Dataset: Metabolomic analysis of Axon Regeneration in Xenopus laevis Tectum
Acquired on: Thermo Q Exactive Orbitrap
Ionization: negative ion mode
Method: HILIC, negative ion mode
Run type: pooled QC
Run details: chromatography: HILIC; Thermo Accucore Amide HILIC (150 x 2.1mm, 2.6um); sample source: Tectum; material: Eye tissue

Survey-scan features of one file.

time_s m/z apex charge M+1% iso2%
5 136.8621 4.6e5 - - -
5 160.8413 4.1e5 1 3 89
5 207.8364 2.3e5 1 2 29
5 205.8393 2.2e5 - - -
10 91.0024 3.1e6 - - -
13 160.8413 2.6e5 - - -
14 112.9844 1.8e6 - - -
14 134.8640 5.8e5 - - -
16 91.0024 6.6e5 - - -
20 91.0024 3.4e6 1 3 1
21 134.8639 6.4e5 - - -
22 91.0024 4.1e6 1 2 1
24 91.0024 1.5e6 1 6 2
25 160.8412 3.5e5 - - -
27 172.0873 4.3e6 1 10 1
27 91.0024 3.4e6 - - -
27 112.9844 2.8e6 - - -
27 134.8642 1.5e6 - - -
27 286.0812 1.1e6 1 12 -
27 208.0643 8.8e5 1 10 32
27 136.8621 6.9e5 - - -
27 160.8413 6.0e5 - - -
27 162.8383 5.5e5 1 3 33
27 218.0932 5.3e5 1 11 -
27 235.0836 4.1e5 1 10 -
27 155.8733 3.5e5 - - -
27 212.9789 2.4e5 - - -
31 132.8668 2.0e6 - - -
31 218.0933 4.9e5 - - -
31 80.9736 2.8e5 - - -
31 158.9903 2.3e5 - - -
33 91.0024 1.3e6 1 1 4
34 134.8645 3.7e5 - - -
36 112.9844 2.1e6 1 0 -
36 155.8733 2.4e5 - - -
36 212.9789 2.3e5 - - -
37 136.8622 4.1e5 - - -
37 162.8383 2.9e5 - - -
38 91.0024 2.0e6 1 6 2
39 91.0025 5.7e6 1 2 1
39 132.8668 2.1e6 - - -
39 80.9736 2.9e5 - - -
42 91.0024 4.8e5 - - -
45 91.0024 1.5e6 1 2 1
45 112.9845 1.4e6 - - -
45 134.8642 1.4e6 - - -
45 160.8412 6.4e5 - - -
45 162.8383 6.2e5 - - -
45 155.8733 2.5e5 - - -
45 164.8353 1.9e5 - - -
48 162.8383 3.3e5 - - -
49 197.8074 3.5e6 - - -
52 197.8074 6.4e6 - - -
52 195.8104 5.3e6 - - -
52 160.8412 1.9e6 - - -
52 162.8383 1.8e6 - - -
52 172.0873 5.7e5 - - -
52 205.8392 3.0e5 1 2 99
52 134.8648 1.9e5 - - -
54 91.0024 5.0e5 1 13 4
56 112.9844 8.2e5 - - -
61 112.9845 3.1e6 - - -
65 197.8074 9.1e6 1 2 -
65 195.8104 7.4e6 1 2 1
65 112.9844 4.8e6 1 0 -
65 160.8413 2.5e6 1 3 95
65 201.8015 8.8e5 1 2 9
65 132.8668 8.3e5 - - -
65 164.8354 7.5e5 1 2 11
65 158.9902 6.0e5 1 2 1
65 172.0873 5.7e5 1 11 -
65 205.8392 5.1e5 1 2 101
65 134.8639 4.9e5 - - -
65 193.8151 4.2e5 - - -
65 134.8650 3.0e5 - - -
65 136.8621 2.3e5 - - -
65 187.8605 2.0e5 - - -
65 80.9736 1.8e5 - - -
70 91.0024 3.3e5 - - -
77 91.0024 2.6e6 - - -
77 158.9903 2.6e5 - - -
77 134.8641 2.5e5 - - -
78 187.8605 5.0e5 1 3 1
79 197.8074 5.4e6 - - -
79 91.0025 1.8e6 - - -
79 214.8797 3.4e5 - - -
79 235.0836 2.4e5 - - -
81 112.9844 1.9e6 - - -
82 91.0024 1.5e6 - - -
82 187.8605 5.3e5 - - -
82 222.8296 2.2e5 - - -
84 134.8639 3.4e5 - - -
88 197.8074 7.0e6 - - -
88 195.8104 5.6e6 1 2 1
88 199.8045 3.4e6 1 2 -
88 187.8605 8.0e5 1 3 61
88 214.8797 6.5e5 1 3 30
88 162.8383 3.5e5 - - -
88 222.8296 2.4e5 1 3 95
88 241.8989 2.2e5 - - -
89 112.9844 2.6e6 - - -
89 235.0836 6.2e5 1 10 -
89 134.8641 4.7e5 - - -
89 160.8412 3.6e5 - - -
89 158.9903 3.3e5 - - -
89 205.8393 2.9e5 1 1 96
89 134.8650 2.9e5 - - -
89 107.9927 2.6e5 - - -
94 91.0024 3.7e6 1 2 -
94 214.8796 7.1e5 1 3 33
94 241.8989 3.8e5 1 2 -
94 189.8575 3.8e5 1 3 16
94 158.9902 2.4e5 - - -
95 162.8382 2.4e5 - - -
101 112.9844 2.0e6 - - -
101 91.0024 1.2e6 1 4 -
101 132.8668 8.2e5 - - -
101 162.8382 2.8e5 - - -
102 91.0024 2.4e6 1 2 -
102 134.8639 4.2e5 - - -
102 193.8151 2.3e5 - - -
105 91.0024 5.3e5 - - -
109 91.0025 1.5e6 - - -
111 112.9844 2.5e6 - - -
111 91.0024 1.7e6 - - -
111 187.8605 3.9e5 - - -
111 162.8382 3.2e5 - - -
111 136.8619 2.8e5 - - -
111 158.9902 2.0e5 - - -
114 136.8619 2.6e5 - - -
115 112.9844 2.5e6 - - -
116 134.8649 2.2e5 - - -
118 162.8383 3.6e5 - - -
119 132.8668 1.1e6 - - -
119 134.8640 5.1e5 - - -
119 160.8412 4.0e5 - - -
119 136.8621 2.8e5 - - -
119 189.8576 2.0e5 - - -
120 112.9844 2.8e6 - - -
121 91.0024 6.5e5 - - -
122 91.0025 2.3e6 - - -
126 112.9844 2.8e6 - - -
126 241.7579 8.2e5 - - -
126 243.7552 5.2e5 1 2 26
126 239.7603 4.6e5 - - -
126 178.8148 2.7e5 - - -
126 158.9903 2.6e5 - - -
126 193.8151 2.1e5 - - -
126 165.0005 2.1e5 - - -
126 176.8167 2.0e5 - - -
129 178.9767 1.9e5 - - -
131 112.9845 3.2e6 1 2 -
132 91.0024 2.6e6 - - -
132 158.9903 2.9e5 1 3 -
132 160.8412 2.4e5 - - -
132 165.0005 2.3e5 1 3 1
134 91.0024 1.4e6 - - -
135 112.9844 2.7e6 - - -
136 91.0025 6.9e5 - - -
138 91.0024 6.1e6 1 2 1
138 80.9736 3.0e5 - - -
140 112.9844 2.6e6 - - -
140 162.8383 2.4e5 - - -
140 134.8639 2.2e5 - - -
142 91.0025 4.1e6 - - -
144 91.0024 2.5e6 - - -
147 91.0024 5.0e6 1 2 -
148 112.9844 2.8e6 - - -
151 91.0024 2.8e6 - - -
151 132.8669 7.7e5 - - -
151 134.8640 4.1e5 - - -
151 160.8413 3.6e5 - - -
151 162.8384 3.5e5 - - -
151 134.8647 2.5e5 - - -
151 136.8621 2.2e5 - - -
151 193.8151 2.2e5 - - -
156 91.0024 4.3e6 - - -
158 91.0024 1.6e6 - - -
160 82.9529 2.8e5 - - -
160 80.9736 2.3e5 - - -
161 162.8383 2.2e5 - - -
162 91.0024 3.6e6 - - -
164 112.9844 2.7e6 1 0 -
164 135.0303 2.8e5 - - -
164 186.1031 2.0e5 1 13 -
165 172.0873 9.3e6 - - -
165 91.0024 5.2e6 1 2 -
166 82.9529 3.0e5 - - -
167 91.0025 5.7e6 1 2 -
167 200.1189 2.1e5 - - -
168 132.8669 2.4e5 - - -
169 91.0024 2.5e6 1 5 4
171 91.0024 9.7e6 - - -
171 112.9845 3.0e6 - - -
171 82.9529 5.5e5 - - -
171 135.0303 2.0e5 - - -
178 91.0024 1.1e7 - - -
179 135.0303 4.8e5 1 6 -
179 134.8640 3.8e5 - - -
180 172.0873 3.4e7 1 10 -
180 91.0024 2.3e7 - - -
180 197.8075 1.2e7 1 2 46
180 195.8105 9.7e6 1 2 1
180 218.0933 5.6e6 1 12 1
180 112.9845 5.3e6 1 2 -
180 286.0813 4.4e6 1 13 1
180 208.0644 2.2e6 1 11 34
180 256.0497 1.8e6 1 11 33
180 235.0836 1.5e6 1 10 1
180 132.8669 1.4e6 - - -
180 201.8017 1.2e6 1 2 7
180 82.9529 1.2e6 - - -
180 160.8413 9.9e5 1 3 103
180 214.1347 8.1e5 1 14 -
180 134.8642 7.7e5 - - -
180 186.1032 7.5e5 1 12 -
180 200.1189 6.7e5 1 13 -
180 193.8152 6.3e5 - - -
180 158.9903 4.4e5 - - -
180 205.8393 4.1e5 - - -
180 84.9500 4.1e5 - - -
180 207.8365 3.9e5 - - -
180 136.8622 3.3e5 - - -
180 173.0845 3.1e5 1 12 -
180 391.1895 3.0e5 1 23 -
180 164.8355 2.9e5 - - -
180 257.8194 2.5e5 - - -
180 255.8223 2.5e5 - - -
180 381.1606 2.5e5 1 23 34
180 165.0005 2.4e5 - - -
180 148.0065 2.0e5 1 4 -
180 93.0067 1.8e5 - - -
181 80.9736 5.0e5 - - -
182 91.0025 1.5e7 - - -
184 91.0025 1.8e7 - - -
184 193.8152 3.1e5 - - -
184 172.0836 1.9e5 - - -
186 158.9903 3.3e5 - - -
187 134.8639 2.0e5 - - -
189 178.9767 2.2e5 - - -
190 91.0024 6.4e6 - - -
190 186.1032 3.8e5 - - -
190 162.8383 2.5e5 - - -
191 91.0025 2.9e7 - - -
191 218.0933 4.0e6 1 11 -
191 82.9529 7.2e5 - - -
191 80.9736 5.0e5 - - -
191 256.0497 4.9e5 1 14 32
191 84.9500 2.6e5 - - -
191 93.0067 2.4e5 - - -
191 193.8152 2.2e5 - - -
191 82.9707 1.9e5 - - -
192 132.8669 7.1e5 - - -
193 91.0024 1.8e7 - - -
193 151.0254 5.0e5 - - -
193 134.8648 4.3e5 - - -
198 91.0024 2.5e7 1 4 -
199 172.0874 6.4e7 1 10 -
199 91.0024 5.0e7 1 2 -
199 197.8076 8.6e6 1 2 47
199 195.8106 6.3e6 1 2 -
199 214.1349 1.6e6 1 12 -
199 186.1033 1.5e6 1 13 -
199 134.8641 1.5e6 - - -
199 286.0815 1.4e6 - - -
199 200.1191 1.4e6 1 14 -
199 201.8018 8.4e5 - - -
199 134.8651 8.2e5 - - -
199 173.0847 6.4e5 1 10 -
199 256.0498 6.2e5 - - -
199 235.0838 5.3e5 1 10 -
199 193.8153 4.1e5 - - -
199 210.0616 3.2e5 - - -
199 156.0561 2.5e5 - - -
199 155.8735 2.1e5 - - -
200 91.0025 1.5e7 1 7 -
202 91.0024 4.8e7 - - -
204 91.0023 6.2e7 1 0 -
205 82.9529 6.1e5 - - -
206 132.8668 2.8e6 - - -
207 135.0748 2.7e5 - - -
208 186.1031 1.9e6 1 12 -
208 151.0253 1.1e6 - - -
208 82.9706 7.6e5 - - -
209 91.0024 4.9e8 - - -
209 172.0873 8.9e7 1 10 -
209 218.0932 1.4e7 1 11 -
209 195.8104 6.3e6 - - -
209 132.8668 3.7e6 - - -
209 214.1346 2.1e6 1 14 -
209 200.1189 1.9e6 1 12 -
209 173.0844 9.7e5 - - -
209 82.9529 7.6e5 - - -
209 232.1090 5.0e5 - - -
209 260.1406 4.3e5 - - -
209 164.8353 3.9e5 - - -
209 246.1248 3.9e5 - - -
209 776.5462 3.3e5 1 35 -
209 155.8733 3.3e5 - - -
209 156.0557 3.0e5 - - -
209 148.0065 3.0e5 - - -
209 804.5777 2.7e5 1 51 -
209 231.9315 2.7e5 - - -
209 181.0361 2.7e5 - - -
209 84.0078 2.1e5 - - -
210 190.9279 1.8e6 - - -
210 187.8604 5.3e5 - - -
210 235.9260 4.5e5 - - -
210 221.8003 3.3e5 - - -
210 134.0462 3.3e5 - - -
210 223.7982 2.5e5 - - -
210 123.9010 2.4e5 - - -
211 91.0024 3.9e8 - - -
211 186.1031 1.6e6 1 14 -
211 135.0748 4.0e5 - - -
211 212.9789 2.0e5 - - -
214 91.0024 5.5e8 - - -
214 112.9845 8.5e6 1 2 -
214 137.0082 2.0e6 - - -
214 82.9707 1.3e6 - - -
214 178.9767 3.0e5 - - -
214 162.9817 2.7e5 - - -
214 244.9854 1.9e5 - - -
215 91.0024 5.8e8 1 0 -
215 89.0231 5.1e5 - - -
216 114.0163 9.0e5 - - -
216 135.0302 8.0e5 - - -
216 235.9260 3.4e5 - - -
217 195.8104 4.8e6 - - -
217 190.9279 1.2e6 - - -
217 105.0174 2.3e5 - - -
218 135.0748 5.3e5 - - -
218 91.0182 3.3e5 - - -
218 90.9905 2.9e5 - - -
220 82.9706 1.0e6 - - -
221 195.8104 6.3e6 - - -
221 134.8639 3.2e6 - - -
221 186.1031 1.7e6 - - -
221 158.9902 8.1e5 - - -
221 82.9529 7.0e5 - - -
221 172.0833 5.4e5 - - -
221 187.8604 5.3e5 - - -
221 172.0912 4.3e5 - - -
221 186.0014 3.0e5 - - -
221 223.7985 3.0e5 - - -
221 225.7956 2.1e5 - - -
222 91.0024 5.6e8 - - -
222 107.9927 3.6e5 - - -
222 150.0664 3.1e5 - - -
223 91.0024 5.3e8 - - -
224 105.0181 3.8e6 - - -
224 82.9706 1.2e6 - - -
226 91.0024 5.4e8 - - -
226 186.1031 1.5e6 - - -
227 195.8104 7.5e6 - - -
227 132.8668 5.1e6 - - -
227 134.8640 3.0e6 - - -
227 160.8412 1.6e6 - - -
227 82.9529 8.7e5 - - -
227 524.2787 7.4e5 1 33 -
227 172.0835 4.9e5 - - -
227 500.2789 3.6e5 1 35 -
227 84.9499 2.7e5 - - -
227 498.2632 2.0e5 - - -
229 91.0024 5.9e8 - - -
229 105.0181 4.7e6 - - -
230 186.1031 1.5e6 - - -
230 538.3156 3.5e5 - - -
232 91.0024 5.6e8 1 0 -
232 566.3470 4.7e5 - - -
232 612.3313 2.4e5 - - -
233 195.8104 5.9e6 - - -
234 137.0082 1.5e6 - - -
234 135.0748 6.5e5 - - -
235 91.0024 5.4e8 - - -
238 91.0024 5.5e8 - - -
238 105.0182 4.2e6 - - -
238 187.8604 5.8e5 - - -
238 540.3312 4.2e5 - - -
240 91.0024 5.5e8 - - -
240 137.0082 1.6e6 - - -
241 164.8354 8.2e5 - - -
243 132.8668 6.1e6 - - -
243 91.0184 3.5e5 - - -
244 173.0907 6.8e6 - - -
244 134.8639 3.7e6 - - -
244 134.8649 2.5e6 - - -
244 136.8621 1.6e6 - - -
244 186.1031 1.4e6 - - -
244 190.9279 1.2e6 - - -
244 187.8604 1.1e6 - - -
244 235.0835 7.4e5 1 11 -
244 189.8575 6.9e5 - - -
244 91.0125 6.7e5 - - -
244 256.0496 6.1e5 1 10 27
244 172.0834 4.4e5 - - -
244 172.0841 4.1e5 - - -
244 189.9310 4.0e5 - - -
244 172.0912 3.8e5 - - -
244 155.8733 3.2e5 - - -
